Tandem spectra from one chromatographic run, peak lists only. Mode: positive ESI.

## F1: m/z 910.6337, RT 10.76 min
[123.122]=9
[207.214]=24
[313.270]=30
[327.278]=15
[369.268]=88
[387.266]=25
[387.277]=82
[485.375]=18
[494.493]=9
[713.558]=22
[764.546]=58
[764.562]=69
[764.591]=58
[875.672]=25
[893.721]=100

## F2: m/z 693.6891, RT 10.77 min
[100.113]=8
[147.114]=2
[205.194]=2
[366.362]=1
[366.385]=6
[383.395]=30
[392.387]=7
[409.411]=32
[411.443]=5
[657.607]=6
[675.569]=9
[675.631]=12
[675.664]=100
[676.695]=10
[693.682]=56

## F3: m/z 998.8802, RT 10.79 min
[184.076]=3
[384.320]=4
[384.340]=5
[401.332]=1
[401.353]=17
[430.102]=3
[586.499]=2
[663.565]=4
[663.591]=3
[665.595]=54
[665.628]=3
[665.653]=2
[681.607]=9
[683.592]=8
[683.630]=2
[963.838]=18
[963.868]=4
[981.859]=100

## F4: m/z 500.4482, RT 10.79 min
[57.072]=3
[81.069]=12
[85.105]=13
[107.085]=28
[111.119]=19
[117.094]=15
[121.100]=5
[123.114]=58
[135.116]=5
[137.133]=27
[177.161]=18
[483.406]=100
[483.433]=91

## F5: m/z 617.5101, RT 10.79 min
[85.101]=17
[97.101]=12
[123.120]=28
[135.117]=29
[617.507]=100

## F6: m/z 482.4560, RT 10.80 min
[71.089]=4
[102.127]=11
[133.063]=12
[147.083]=6
[240.226]=66
[251.233]=17
[268.258]=35
[268.268]=100
[272.267]=26
[283.170]=18
[482.456]=23

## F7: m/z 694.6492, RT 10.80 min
[100.114]=3
[109.066]=4
[219.219]=1
[255.214]=2
[369.365]=9
[383.412]=2
[384.389]=5
[395.362]=7
[410.415]=7
[413.378]=100
[437.313]=3
[574.478]=8
[659.631]=4
[659.658]=5
[676.594]=2
[676.634]=9
[676.681]=40
[694.652]=4

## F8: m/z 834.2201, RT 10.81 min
[97.062]=5
[109.067]=3
[221.090]=3
[223.060]=3
[241.213]=3
[261.216]=3
[283.035]=5
[341.020]=8
[355.069]=19
[371.113]=1
[395.350]=4
[413.350]=7
[413.377]=100
[413.421]=3
[429.081]=4
[429.102]=4
[445.147]=6
[519.416]=5

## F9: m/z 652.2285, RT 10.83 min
[60.083]=80
[239.187]=15
[266.997]=22
[281.048]=18
[355.071]=32
[523.284]=15
[523.467]=100
[554.499]=23
[616.551]=14
[617.312]=19
[617.334]=27
[617.484]=14
[617.531]=35
[617.564]=24
[634.573]=33
[634.606]=14
[634.635]=12
[652.229]=61

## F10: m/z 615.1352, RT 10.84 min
[73.049]=3
[221.084]=3
[222.086]=2
[223.082]=5
[268.003]=4
[268.999]=6
[269.992]=5
[282.053]=3
[283.051]=6
[284.046]=3
[285.052]=3
[356.069]=5
[357.067]=13
[358.068]=19
[359.066]=12
[360.067]=10
[404.985]=3
[615.139]=100

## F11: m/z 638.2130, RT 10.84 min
[46.070]=19
[111.088]=2
[117.137]=2
[223.097]=2
[268.997]=1
[353.249]=1
[356.372]=9
[381.386]=5
[382.385]=1
[382.393]=3
[602.598]=5
[603.475]=3
[603.540]=12
[620.563]=7
[620.594]=10
[620.629]=13
[621.487]=14
[638.213]=100

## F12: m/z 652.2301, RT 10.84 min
[60.083]=53
[100.112]=4
[127.117]=2
[129.057]=5
[266.996]=20
[355.069]=100
[409.343]=17
[523.446]=5
[523.469]=57
[620.577]=21
[634.548]=16
[634.605]=68
[635.480]=5
[652.224]=64

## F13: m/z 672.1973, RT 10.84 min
[80.051]=100
[95.087]=6
[105.072]=5
[133.062]=14
[145.067]=14
[171.093]=12
[181.085]=4
[193.087]=7
[241.218]=14
[269.251]=10
[427.299]=11
[509.443]=30
[509.478]=6
[587.433]=13
[587.468]=10
[637.544]=17
[654.562]=13
[654.591]=7

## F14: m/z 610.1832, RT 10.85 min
[73.049]=14
[147.066]=15
[207.033]=4
[221.085]=46
[265.022]=3
[266.999]=41
[281.052]=51
[326.967]=11
[341.021]=3
[355.069]=100
[356.073]=6
[371.103]=6
[384.955]=2
[400.985]=27
[415.036]=14
[489.055]=6
[577.125]=5
[610.181]=39

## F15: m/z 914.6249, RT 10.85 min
[73.049]=3
[147.066]=6
[207.160]=7
[221.083]=5
[235.154]=17
[252.182]=17
[265.022]=5
[267.000]=20
[281.053]=13
[326.961]=5
[355.072]=5
[400.983]=10
[495.276]=5
[551.334]=14
[607.396]=32
[663.453]=100
[664.457]=4
[680.488]=6

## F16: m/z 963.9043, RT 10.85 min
[100.114]=1
[301.163]=1
[364.359]=3
[381.385]=9
[645.629]=63
[646.632]=1
[663.640]=17
[685.437]=1
[927.884]=6
[945.896]=18
[963.905]=100

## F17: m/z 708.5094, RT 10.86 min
[46.069]=1
[327.080]=1
[383.140]=6
[439.202]=19
[495.264]=58
[496.261]=2
[551.326]=59
[552.326]=2
[607.387]=67
[608.395]=2
[663.446]=100
[664.449]=2
[685.436]=24
[708.503]=55

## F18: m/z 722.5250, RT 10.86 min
[60.084]=6
[327.092]=2
[383.143]=5
[439.206]=18
[495.268]=56
[496.287]=2
[551.331]=40
[607.390]=46
[608.388]=1
[661.372]=1
[663.452]=74
[708.587]=1
[708.618]=3
[720.262]=2
[722.525]=100

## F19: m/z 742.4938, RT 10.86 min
[80.051]=100
[383.141]=2
[439.202]=7
[495.265]=28
[551.328]=30
[607.390]=38
[608.393]=1
[663.452]=68
[664.451]=2
[664.481]=1
[742.494]=57

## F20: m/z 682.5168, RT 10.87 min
[327.076]=4
[383.139]=10
[384.145]=3
[439.202]=16
[440.205]=10
[441.208]=8
[495.265]=23
[496.267]=15
[497.271]=34
[551.330]=5
[552.332]=14
[553.333]=35
[608.393]=14
[609.394]=53
[646.630]=8
[664.449]=3
[664.634]=2
[665.457]=100

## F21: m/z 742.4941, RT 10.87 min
[80.051]=100
[383.141]=3
[439.205]=8
[495.265]=31
[496.267]=2
[497.269]=2
[551.326]=33
[607.389]=43
[608.393]=1
[663.451]=75
[664.455]=2
[742.492]=62

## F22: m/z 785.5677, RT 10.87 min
[80.051]=2
[122.097]=100
[123.099]=27
[383.134]=1
[439.205]=5
[495.268]=15
[551.330]=6
[607.399]=3
[663.447]=2
[664.451]=1
[685.417]=1
[685.448]=1
[785.564]=3

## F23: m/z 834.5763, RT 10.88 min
[155.106]=1
[172.099]=2
[172.134]=2
[172.175]=1
[173.079]=2
[439.203]=3
[495.267]=20
[551.329]=33
[607.391]=37
[663.451]=100
[664.482]=2
[686.443]=3

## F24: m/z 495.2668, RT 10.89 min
[57.075]=7
[327.078]=100
[383.133]=43
[439.165]=2
[439.202]=73
[495.265]=81

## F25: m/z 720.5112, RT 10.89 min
[58.068]=3
[299.259]=5
[327.082]=7
[383.142]=28
[386.342]=3
[402.358]=3
[439.205]=64
[495.266]=100
[523.467]=8
[551.328]=50
[607.387]=25
[663.426]=4
[663.466]=8
[667.605]=12
[667.641]=3
[685.614]=5
[703.626]=4
[720.506]=3

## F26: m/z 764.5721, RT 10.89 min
[100.113]=2
[102.093]=3
[102.129]=100
[439.197]=4
[439.237]=2
[495.266]=20
[551.329]=19
[607.394]=23
[608.400]=2
[663.450]=51
[664.444]=1
[664.463]=1
[764.571]=38

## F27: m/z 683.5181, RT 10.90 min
[384.325]=3
[401.353]=3
[441.206]=6
[442.212]=6
[496.270]=9
[497.270]=26
[498.273]=24
[552.337]=4
[553.314]=8
[553.341]=10
[554.335]=33
[609.387]=14
[610.397]=38
[647.627]=8
[665.455]=4
[665.599]=5
[665.651]=5
[666.460]=100

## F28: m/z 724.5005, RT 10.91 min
[414.375]=8
[439.210]=7
[440.209]=8
[495.272]=23
[496.270]=37
[497.270]=3
[497.280]=4
[551.327]=18
[552.333]=41
[553.330]=9
[553.355]=5
[607.394]=7
[608.401]=47
[609.405]=13
[663.459]=8
[664.455]=100
[665.424]=4
[665.456]=34

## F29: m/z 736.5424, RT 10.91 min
[74.099]=100
[495.267]=13
[496.267]=5
[551.320]=3
[551.338]=6
[607.378]=15
[607.399]=10
[663.451]=37

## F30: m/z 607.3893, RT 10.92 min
[264.253]=2
[278.289]=2
[327.076]=12
[352.262]=4
[383.142]=22
[439.199]=58
[493.725]=2
[495.221]=2
[495.260]=100
[551.286]=2
[551.326]=64

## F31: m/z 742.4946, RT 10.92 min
[80.051]=100
[383.140]=2
[439.206]=8
[495.268]=29
[551.330]=33
[607.392]=42
[663.453]=76
[664.452]=3
[724.559]=2
[742.493]=59

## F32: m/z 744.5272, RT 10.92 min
[80.052]=100
[81.055]=25
[383.144]=6
[439.204]=15
[495.264]=44
[496.269]=21
[497.269]=16
[551.329]=13
[552.331]=18
[553.346]=10
[607.396]=13
[608.387]=12
[609.399]=25
[664.449]=19
[665.457]=73
[667.619]=6
[686.440]=29
[742.480]=7

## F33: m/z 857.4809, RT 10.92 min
[116.969]=11
[134.979]=3
[194.114]=3
[195.036]=100
[553.339]=2
[685.417]=1
[685.441]=3
[686.411]=4
[752.619]=1
[857.470]=41

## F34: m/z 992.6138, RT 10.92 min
[330.171]=10
[495.268]=2
[551.331]=5
[607.387]=12
[663.453]=100
[680.471]=9
[680.510]=2

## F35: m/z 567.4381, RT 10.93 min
[133.100]=3
[147.119]=1
[191.178]=2
[259.240]=3
[264.264]=3
[264.275]=1
[272.251]=2
[272.262]=2
[273.257]=2
[276.271]=6
[277.271]=21
[301.139]=23
[369.328]=2
[531.473]=4
[531.495]=1
[531.516]=2
[549.501]=18
[567.438]=100

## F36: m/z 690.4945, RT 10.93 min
[95.086]=5
[121.100]=4
[131.088]=3
[133.092]=4
[228.051]=4
[265.246]=4
[283.262]=10
[355.296]=11
[355.319]=4
[549.487]=100

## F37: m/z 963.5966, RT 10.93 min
[100.112]=1
[301.161]=16
[364.361]=3
[381.384]=9
[627.618]=2
[645.627]=100
[663.439]=1
[663.638]=23
[685.441]=11
[910.690]=1
[927.879]=10
[945.891]=26

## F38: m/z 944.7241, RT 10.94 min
[495.257]=12
[551.327]=20
[590.533]=2
[607.384]=36
[607.417]=1
[663.447]=100
[664.445]=2
[664.461]=2
[664.486]=1
[909.697]=3

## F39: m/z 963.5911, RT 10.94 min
[301.162]=9
[364.360]=3
[381.382]=9
[551.333]=5
[607.412]=4
[645.626]=100
[663.600]=4
[663.632]=13
[663.657]=6
[663.689]=3
[685.415]=2
[685.447]=7
[927.870]=5
[927.894]=2
[927.930]=3
[945.888]=24
[945.945]=3
[963.580]=2

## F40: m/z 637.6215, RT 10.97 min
[100.112]=12
[334.252]=15
[338.336]=11
[352.254]=27
[355.364]=20
[364.356]=10
[381.386]=38
[381.401]=7
[584.472]=9
[602.446]=9
[602.489]=23
[602.513]=24
[619.555]=7
[619.600]=21
[619.620]=100
[619.660]=7
[620.503]=34
[637.630]=16

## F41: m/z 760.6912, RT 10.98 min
[105.071]=3
[131.088]=2
[184.074]=3
[337.285]=2
[355.300]=4
[384.325]=37
[395.375]=3
[401.353]=39
[495.265]=4
[665.595]=100
[683.610]=19
[697.635]=2
[701.617]=44
[707.555]=2
[707.597]=35
[708.605]=4
[742.674]=2
[760.682]=10

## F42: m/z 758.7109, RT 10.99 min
[384.316]=49
[384.336]=20
[401.344]=16
[401.368]=10
[414.377]=24
[431.402]=13
[596.556]=8
[663.572]=8
[665.570]=7
[665.596]=13
[667.599]=7
[685.631]=7
[695.645]=100
[699.601]=17
[713.619]=7
[713.644]=21
[713.675]=10
[758.716]=21

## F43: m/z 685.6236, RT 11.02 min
[105.070]=5
[117.070]=1
[122.097]=1
[131.086]=2
[355.302]=3
[367.306]=1
[384.324]=23
[385.335]=3
[386.340]=45
[387.347]=2
[401.350]=22
[403.367]=20
[431.089]=2
[599.484]=1
[649.610]=1
[667.609]=100
[668.614]=5
[685.622]=23

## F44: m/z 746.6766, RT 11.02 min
[184.076]=2
[285.244]=28
[311.260]=3
[313.273]=3
[339.291]=28
[355.303]=5
[384.328]=41
[401.355]=38
[402.363]=3
[549.489]=44
[567.489]=3
[647.565]=2
[665.596]=100
[669.610]=2
[683.610]=22
[701.618]=48
[723.600]=36
[746.676]=8

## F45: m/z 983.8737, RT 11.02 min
[285.245]=2
[355.296]=2
[384.327]=19
[401.348]=28
[402.373]=2
[549.483]=4
[647.554]=2
[663.480]=1
[665.591]=100
[665.657]=2
[683.592]=19
[947.806]=1
[947.854]=11
[965.836]=10
[965.873]=17
[983.869]=100

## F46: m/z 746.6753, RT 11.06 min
[184.074]=2
[285.242]=12
[313.275]=2
[339.290]=12
[355.300]=5
[367.298]=2
[384.327]=33
[401.353]=30
[549.487]=20
[665.596]=100
[666.584]=2
[669.610]=2
[683.605]=19
[693.623]=2
[701.614]=47
[707.593]=8
[729.639]=2
[746.673]=8

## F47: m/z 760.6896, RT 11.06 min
[105.071]=1
[184.074]=3
[355.299]=6
[367.299]=2
[384.328]=34
[385.324]=2
[401.352]=30
[665.597]=100
[666.600]=2
[683.608]=22
[697.637]=1
[701.618]=51

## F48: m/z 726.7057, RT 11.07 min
[100.113]=2
[364.342]=1
[364.364]=4
[375.315]=1
[381.383]=26
[609.464]=4
[641.481]=5
[645.632]=100
[649.654]=7
[663.632]=23
[663.670]=7
[667.657]=1
[681.642]=61
[681.695]=3
[682.664]=3
[708.567]=1
[708.650]=10
[709.605]=1

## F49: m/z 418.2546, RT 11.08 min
[46.069]=40
[55.059]=13
[83.048]=3
[101.064]=15
[111.045]=37
[129.054]=59
[147.079]=4
[183.101]=43
[191.107]=19
[201.112]=100
[255.166]=22
[329.154]=16
[329.171]=3
[401.217]=67
[401.245]=3

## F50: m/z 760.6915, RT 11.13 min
[105.069]=1
[131.087]=1
[184.075]=3
[299.258]=1
[337.291]=1
[353.277]=1
[355.300]=6
[367.301]=1
[384.327]=41
[401.352]=32
[402.358]=1
[563.500]=1
[665.595]=100
[666.604]=3
[683.568]=3
[683.608]=22
[701.613]=54
[760.693]=11

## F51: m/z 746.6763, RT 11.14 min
[105.070]=1
[131.085]=1
[353.285]=1
[355.299]=5
[367.294]=1
[384.327]=33
[401.354]=33
[402.348]=1
[663.510]=1
[665.596]=100
[666.611]=4
[669.600]=2
[669.625]=2
[683.616]=17
[701.618]=47
[702.624]=2
[723.598]=38
[746.671]=9

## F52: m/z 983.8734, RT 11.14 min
[355.310]=1
[384.325]=22
[401.352]=23
[665.598]=91
[666.587]=1
[683.614]=15
[947.854]=10
[947.923]=2
[965.858]=17
[965.903]=4
[966.858]=1
[983.874]=100

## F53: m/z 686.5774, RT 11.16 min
[105.070]=5
[106.073]=1
[131.088]=1
[145.101]=1
[355.298]=2
[356.304]=2
[384.326]=12
[385.330]=15
[386.342]=25
[387.344]=31
[401.355]=8
[402.355]=13
[403.365]=11
[404.368]=12
[431.089]=2
[523.472]=2
[668.615]=100
[669.627]=7

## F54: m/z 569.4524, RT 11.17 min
[74.099]=3
[133.069]=3
[145.070]=3
[163.078]=4
[181.088]=3
[253.273]=5
[264.270]=8
[265.272]=9
[266.291]=5
[267.285]=3
[278.288]=20
[279.287]=12
[296.290]=2
[297.292]=1
[533.504]=20
[550.632]=3
[551.531]=39
[569.454]=100

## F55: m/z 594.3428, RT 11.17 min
[60.084]=54
[109.104]=13
[353.252]=36
[558.537]=30
[559.255]=30
[569.438]=76
[576.524]=100
[576.560]=46
[577.560]=31
[594.351]=55

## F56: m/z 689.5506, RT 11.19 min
[73.048]=15
[151.063]=26
[164.090]=23
[223.081]=16
[298.106]=12
[344.017]=20
[345.017]=27
[358.086]=27
[359.055]=20
[359.071]=10
[431.091]=22
[432.087]=15
[433.082]=45
[434.096]=22
[569.448]=17
[640.570]=100
[654.600]=46
[671.548]=37

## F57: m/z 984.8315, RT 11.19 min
[384.324]=17
[385.332]=11
[401.353]=22
[402.354]=12
[403.377]=2
[665.596]=45
[666.601]=100
[667.621]=8
[683.597]=4
[683.624]=2
[684.619]=13
[948.831]=3
[948.866]=12
[948.903]=4
[949.861]=8
[965.838]=2
[966.862]=26
[967.862]=18

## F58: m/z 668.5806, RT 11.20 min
[141.130]=5
[339.280]=3
[384.328]=4
[385.324]=4
[386.340]=6
[387.341]=10
[401.347]=4
[403.362]=9
[404.366]=15
[512.406]=3
[512.424]=5
[650.526]=13
[650.578]=77
[650.632]=7
[651.535]=5
[660.592]=4
[660.605]=6
[668.575]=100

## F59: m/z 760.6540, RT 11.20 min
[117.072]=1
[184.075]=9
[299.257]=2
[327.288]=2
[339.284]=1
[339.300]=1
[355.299]=4
[384.327]=38
[401.352]=35
[563.481]=1
[563.510]=2
[665.598]=100
[666.590]=3
[683.610]=18
[701.619]=53
[701.679]=2
[707.597]=2
[707.630]=2

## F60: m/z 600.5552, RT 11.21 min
[69.073]=7
[71.087]=5
[111.083]=4
[185.163]=6
[253.249]=10
[256.264]=6
[264.264]=25
[278.279]=17
[278.297]=10
[296.292]=42
[397.382]=46
[425.355]=8
[564.548]=10
[565.483]=14
[565.527]=5
[582.540]=100
[582.565]=5
[600.551]=87

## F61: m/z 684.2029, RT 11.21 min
[73.049]=10
[147.066]=11
[207.034]=14
[221.085]=26
[223.064]=3
[267.001]=14
[281.052]=18
[295.105]=6
[324.987]=6
[341.019]=84
[355.072]=46
[359.031]=2
[400.987]=11
[429.090]=90
[475.001]=2
[489.054]=3
[666.611]=3
[684.201]=100

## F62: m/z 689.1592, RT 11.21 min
[73.049]=3
[147.066]=3
[207.034]=5
[221.086]=7
[223.085]=4
[267.002]=4
[283.060]=2
[285.049]=2
[341.015]=14
[343.012]=5
[344.019]=5
[345.017]=2
[358.068]=2
[431.088]=4
[432.083]=5
[433.100]=3
[434.091]=4
[689.169]=100

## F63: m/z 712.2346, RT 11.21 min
[46.070]=12
[74.098]=6
[381.388]=11
[384.368]=8
[423.366]=18
[556.451]=10
[645.600]=7
[645.632]=14
[649.641]=14
[649.680]=7
[666.652]=18
[667.658]=22
[689.143]=7
[694.578]=19
[694.616]=7
[694.644]=15
[695.582]=11
[712.236]=100

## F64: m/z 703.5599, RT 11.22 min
[105.070]=3
[355.292]=3
[356.308]=3
[384.317]=4
[384.335]=6
[385.330]=31
[386.336]=22
[387.345]=13
[401.354]=7
[402.357]=22
[403.361]=14
[404.372]=6
[640.583]=4
[667.602]=64
[668.615]=100
[685.610]=12
[685.646]=3
[686.619]=21

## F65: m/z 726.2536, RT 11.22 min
[100.113]=3
[364.360]=6
[381.383]=41
[384.331]=7
[385.324]=8
[387.358]=3
[399.357]=3
[402.352]=3
[474.382]=4
[488.402]=4
[645.624]=100
[649.651]=3
[663.638]=26
[667.664]=7
[681.646]=93
[703.630]=33
[703.667]=4
[708.566]=3

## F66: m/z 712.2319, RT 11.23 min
[46.069]=6
[122.094]=4
[381.391]=6
[439.325]=5
[523.443]=6
[622.537]=3
[645.616]=6
[649.609]=3
[649.656]=8
[659.590]=3
[666.668]=3
[667.619]=6
[676.567]=5
[676.655]=7
[694.568]=3
[694.593]=14
[694.662]=10
[712.230]=100

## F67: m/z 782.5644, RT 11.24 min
[102.129]=56
[136.065]=14
[146.986]=15
[195.035]=17
[523.475]=19
[577.506]=45
[599.491]=61
[599.514]=96
[676.492]=22
[681.637]=11
[681.658]=54
[683.600]=81
[723.480]=100
[724.597]=67
[724.631]=89

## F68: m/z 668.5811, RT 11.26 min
[105.070]=2
[294.245]=6
[312.257]=3
[384.326]=4
[385.336]=3
[386.337]=4
[387.343]=8
[403.363]=6
[404.378]=3
[480.411]=4
[498.416]=2
[498.436]=4
[632.558]=3
[632.582]=3
[650.567]=85
[650.633]=11
[650.673]=3
[668.582]=100

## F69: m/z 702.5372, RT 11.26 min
[105.071]=4
[117.070]=2
[131.087]=2
[355.303]=3
[356.303]=3
[367.299]=2
[368.306]=2
[384.327]=34
[385.331]=31
[386.343]=21
[401.354]=24
[402.357]=27
[403.368]=10
[639.587]=3
[666.599]=100
[667.611]=49
[684.611]=23
[685.622]=19

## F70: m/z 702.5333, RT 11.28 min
[105.071]=3
[117.071]=2
[131.087]=2
[355.301]=4
[356.304]=4
[367.301]=2
[368.302]=2
[384.327]=33
[385.330]=32
[386.342]=17
[401.353]=25
[402.357]=23
[403.368]=7
[639.583]=2
[666.600]=100
[667.612]=41
[684.609]=21
[685.622]=15

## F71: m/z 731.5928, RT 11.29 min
[384.327]=17
[385.331]=21
[386.342]=22
[387.345]=21
[401.350]=7
[402.354]=18
[403.366]=10
[404.367]=17
[415.368]=5
[667.622]=4
[667.631]=4
[668.615]=100
[686.613]=17
[686.638]=10
[695.635]=7
[696.617]=4
[714.637]=5
[731.592]=8

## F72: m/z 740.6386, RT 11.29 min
[236.151]=2
[364.352]=12
[381.387]=19
[384.326]=3
[385.334]=3
[387.328]=2
[387.348]=2
[395.360]=6
[414.370]=2
[488.397]=5
[551.479]=3
[645.631]=96
[645.675]=4
[649.654]=4
[663.622]=21
[663.653]=14
[663.684]=3
[681.646]=100

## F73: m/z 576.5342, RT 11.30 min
[69.075]=9
[73.028]=5
[84.079]=8
[89.060]=3
[95.088]=2
[97.099]=11
[102.135]=7
[195.124]=12
[273.251]=4
[273.267]=4
[286.281]=15
[290.284]=100
[291.262]=4
[558.513]=51
[576.529]=67

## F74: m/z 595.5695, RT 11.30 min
[83.086]=2
[96.093]=4
[105.068]=3
[109.101]=6
[135.124]=5
[273.257]=5
[274.260]=6
[286.280]=12
[290.285]=31
[291.265]=4
[291.289]=26
[308.288]=3
[308.300]=4
[382.327]=18
[383.323]=4
[559.517]=15
[559.540]=22
[577.534]=100

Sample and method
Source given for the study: unidentified soil organisms
Acquired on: TripleTOF 5600
Study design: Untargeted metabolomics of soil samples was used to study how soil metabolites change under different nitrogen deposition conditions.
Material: soil
Method: positive mode, TripleTOF 5600
Data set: Nitrogen deposition soil samples
